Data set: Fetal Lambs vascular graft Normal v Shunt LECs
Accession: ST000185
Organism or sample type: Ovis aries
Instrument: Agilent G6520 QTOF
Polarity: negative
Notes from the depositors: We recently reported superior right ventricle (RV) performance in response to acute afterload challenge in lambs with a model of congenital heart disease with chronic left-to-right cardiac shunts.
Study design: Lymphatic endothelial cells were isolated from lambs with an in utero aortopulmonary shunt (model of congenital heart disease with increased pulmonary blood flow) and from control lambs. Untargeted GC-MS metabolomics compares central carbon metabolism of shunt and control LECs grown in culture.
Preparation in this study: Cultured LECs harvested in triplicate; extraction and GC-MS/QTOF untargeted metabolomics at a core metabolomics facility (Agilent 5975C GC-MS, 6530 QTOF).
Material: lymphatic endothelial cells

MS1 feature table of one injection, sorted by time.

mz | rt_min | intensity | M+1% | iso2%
424.840 | 18.91 | 9.2e2 | - | -
176.045 | 18.93 | 1.2e3 | - | -
434.871 | 18.93 | 9.3e2 | - | -
352.853 | 18.95 | 1.1e3 | - | -
310.902 | 18.95 | 1.1e3 | - | -
447.270 | 18.95 | 8.6e2 | - | -
440.856 | 18.96 | 9.5e2 | - | -
370.870 | 18.96 | 8.5e2 | - | -
192.885 | 19.00 | 1.1e3 | - | -
233.041 | 19.00 | 9.6e2 | - | -
250.019 | 19.00 | 9.6e2 | - | -
581.366 | 19.00 | 8.4e2 | - | -
434.295 | 19.01 | 8.7e2 | - | -
407.279 | 19.03 | 1.1e3 | - | -
278.941 | 19.05 | 9.8e2 | - | -
424.836 | 19.05 | 9.6e2 | - | -
291.200 | 19.05 | 8.7e2 | - | -
426.832 | 19.05 | 8.4e2 | - | -
1062.020 | 19.05 | 8.0e2 | - | -
280.233 | 19.06 | 8.8e2 | - | -
218.926 | 19.06 | 8.8e2 | - | -
199.171 | 19.06 | 8.8e2 | - | -
167.976 | 19.08 | 1.3e3 | - | -
171.135 | 19.08 | 1.0e3 | - | -
1062.016 | 19.08 | 8.6e2 | - | -
334.957 | 19.10 | 1.5e3 | - | -
401.904 | 19.10 | 1.1e3 | - | -
412.840 | 19.10 | 1.0e3 | - | -
382.900 | 19.10 | 9.5e2 | - | -
245.956 | 19.10 | 9.0e2 | - | -
188.951 | 19.11 | 8.6e2 | - | -
284.268 | 19.11 | 8.1e2 | - | -
478.883 | 19.13 | 1.3e3 | 34 | -
138.937 | 19.13 | 1.1e3 | - | -
227.200 | 19.13 | 9.2e2 | - | -
176.978 | 19.13 | 8.5e2 | - | -
199.168 | 19.18 | 1.1e3 | - | -
209.007 | 19.20 | 9.8e2 | - | -
496.895 | 19.20 | 8.0e2 | - | -
301.003 | 19.21 | 1.6e3 | - | -
